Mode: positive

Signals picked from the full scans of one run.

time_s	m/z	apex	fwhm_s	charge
5	196.171	5.8e4	18	-
10	273.958	3.0e4	5	-
12	273.955	2.9e4	10	-
16	139.989	4.0e4	2	-
18	245.237	1.3e5	3	1
18	257.979	4.8e4	2	-
18	223.990	4.0e4	2	-
18	128.021	3.5e5	2	-
18	242.002	2.0e5	1	1
18	110.008	1.8e5	2	1
18	187.057	1.0e5	2	1
18	123.042	9.2e4	2	1
18	260.010	8.2e4	1	-
18	301.040	7.4e4	1	-
18	129.021	3.8e4	1	-
18	169.047	3.7e4	2	1
18	141.052	3.1e4	2	-
18	262.010	2.5e4	1	-
18	146.031	2.4e4	2	-
18	151.036	2.3e4	2	1
19	130.088	9.8e4	1	1
19	147.113	2.8e4	1	-
19	191.077	6.3e4	2	1
20	242.926	8.0e4	1	-
20	207.051	7.4e4	1	-
20	343.029	5.3e4	1	-
20	359.002	4.3e4	2	-
20	304.897	3.6e4	1	-
20	320.872	3.4e4	1	-
20	562.966	2.4e4	1	-
20	274.877	1.7e5	1	-
20	478.840	1.4e5	1	-
20	122.924	1.2e5	1	-
20	462.866	1.2e5	1	-
20	394.878	9.0e4	1	-
20	410.853	8.5e4	1	-
20	494.813	7.5e4	1	1
20	190.913	7.2e4	1	-
20	206.887	6.6e4	2	-
20	546.827	5.9e4	1	-
20	446.891	4.9e4	1	-
20	614.816	4.9e4	1	-
20	530.854	4.3e4	1	-
20	378.904	3.9e4	1	-
20	598.843	3.8e4	1	-
20	682.804	3.8e4	1	-
20	562.802	3.6e4	1	-
20	630.790	3.5e4	1	-
20	426.824	3.1e4	1	-
20	750.793	3.0e4	1	-
20	698.777	2.9e4	1	-
20	766.765	2.9e4	1	-
20	188.177	2.4e4	2	-
20	480.839	2.4e4	1	-
20	666.829	2.3e4	1	-
20	342.862	2.3e4	1	-
20	834.752	2.1e4	1	-
20	235.059	6.2e4	1	-
20	251.032	4.2e4	1	-
21	201.935	7.7e4	1	-
21	239.921	4.3e4	1	-
21	296.069	1.2e6	1	1
21	185.961	2.8e4	2	-
21	364.908	2.3e4	1	-
21	104.108	5.6e5	2	1
21	175.120	3.7e5	2	1
21	280.095	2.6e5	1	-
21	203.054	1.1e5	2	1
21	399.146	5.9e4	1	-
21	222.031	4.0e4	1	-
21	169.986	3.5e4	2	-
21	332.960	3.3e4	2	-
21	206.057	3.0e4	1	-
21	137.071	2.4e4	2	-
21	479.959	2.2e4	1	1
22	258.113	1.8e6	1	1
22	184.074	4.4e5	1	1
22	130.050	9.2e4	2	1
22	348.935	2.3e4	2	-
22	162.115	1.2e6	2	1
22	381.082	9.2e4	2	1
22	219.050	6.2e4	2	1
22	283.020	5.6e4	2	-
22	489.117	5.2e4	2	1
22	148.060	3.8e4	1	1
22	126.022	3.1e4	1	-
22	511.100	2.6e4	2	1
22	298.995	2.6e4	2	-
22	98.985	1.6e5	2	-
22	118.087	1.5e5	2	1
22	365.107	1.4e5	2	1
22	287.246	2.0e6	2	1
23	132.079	1.8e6	2	1
23	527.164	1.4e5	2	1
23	171.151	9.5e4	2	1
23	543.137	7.4e4	2	1
23	90.055	7.3e4	2	1
23	287.552	4.9e4	2	-
23	269.237	2.4e4	2	-
23	449.081	2.2e4	2	-
23	427.099	8.0e4	2	1
23	116.071	7.1e4	2	1
23	144.104	2.8e5	2	-
23	247.044	5.3e4	3	1
23	689.214	4.4e4	2	1
23	230.097	3.0e4	2	1
23	705.190	2.5e4	2	1
24	160.134	6.5e4	1	1
24	348.072	2.7e4	2	1
25	204.126	1.2e6	2	-
25	177.958	7.4e4	8	-
31	214.920	7.6e5	1	-
31	84.961	7.4e5	1	-
31	298.045	7.5e4	2	-
31	316.056	2.7e4	2	-
31	273.957	2.4e4	1	-
33	113.034	3.6e4	1	-
33	348.069	2.1e4	2	-
33	219.020	1.2e5	2	-
33	203.139	3.2e4	2	-
33	237.027	2.8e4	3	-
33	201.006	2.3e4	2	1
33	170.012	2.1e4	3	1
34	169.034	1.4e5	2	-
34	174.992	1.2e5	3	1
34	113.963	2.4e4	35	-
34	110.010	2.3e4	6	-
34	188.024	3.9e4	3	-
34	204.123	7.3e5	2	1
34	123.056	8.6e5	2	1
35	150.058	2.7e4	2	-
35	133.031	5.7e4	2	-
35	265.023	2.4e4	5	-
36	137.047	2.7e6	3	1
36	159.027	2.1e5	3	1
36	220.999	1.2e5	3	1
36	119.035	4.7e4	3	-
36	137.318	3.9e4	2	-
41	153.041	3.2e5	3	-
41	236.992	2.8e4	3	1
41	348.069	3.5e4	3	-
46	202.180	5.7e4	4	1
47	349.110	3.9e4	5	1
50	261.057	4.6e4	9	-
50	329.027	5.4e4	5	1
51	231.082	2.7e4	4	1
51	267.059	1.1e5	4	1
52	136.076	1.4e5	4	-
52	165.054	1.0e5	4	1
52	119.048	4.2e4	4	1
52	147.044	3.9e4	4	1
52	182.081	9.4e4	4	1
52	123.044	6.0e4	4	1
52	266.033	2.8e4	4	-
61	132.101	5.0e4	3	1
61	86.096	2.2e4	3	1
61	214.920	8.2e5	1	1
61	84.960	8.1e5	1	-
61	474.838	1.7e5	3	-
61	344.879	1.4e5	2	-
75	268.103	5.7e4	4	1
83	236.070	2.2e4	32	-
89	152.056	2.6e4	6	1
89	291.070	3.1e5	7	1
89	559.150	1.0e5	4	1
90	137.047	3.4e5	6	1
90	353.040	2.2e4	6	1
90	307.045	1.0e5	8	1
91	214.920	7.8e5	1	-
91	84.961	7.7e5	1	-
91	344.879	1.4e5	1	-
91	238.887	8.6e4	2	-
91	232.930	8.2e4	1	-
91	298.045	7.4e4	1	1
91	362.890	2.4e4	2	-
100	214.090	6.1e4	354	-
102	236.070	2.3e4	11	-
103	273.955	2.9e4	54	-
103	143.998	1.8e5	60	-
103	128.019	2.9e4	177	-
104	203.034	2.2e4	53	-
106	275.073	2.2e4	4	-
107	137.046	2.3e4	4	-
109	363.126	3.5e4	2	1
115	120.082	1.9e6	3	1
115	166.086	3.6e5	3	1
115	103.055	2.5e5	2	1
115	250.038	5.1e4	3	-
115	95.049	3.1e4	2	1
115	369.111	2.7e4	2	1
115	118.065	2.6e4	2	-
116	495.168	1.3e5	1	1
116	320.096	4.8e4	2	1
118	525.179	3.9e4	2	1
118	488.235	9.4e4	2	1
118	250.093	2.7e4	2	-
121	214.920	7.9e5	1	1
121	84.961	7.5e5	1	-
121	474.838	1.7e5	2	-
121	186.924	1.5e5	2	-
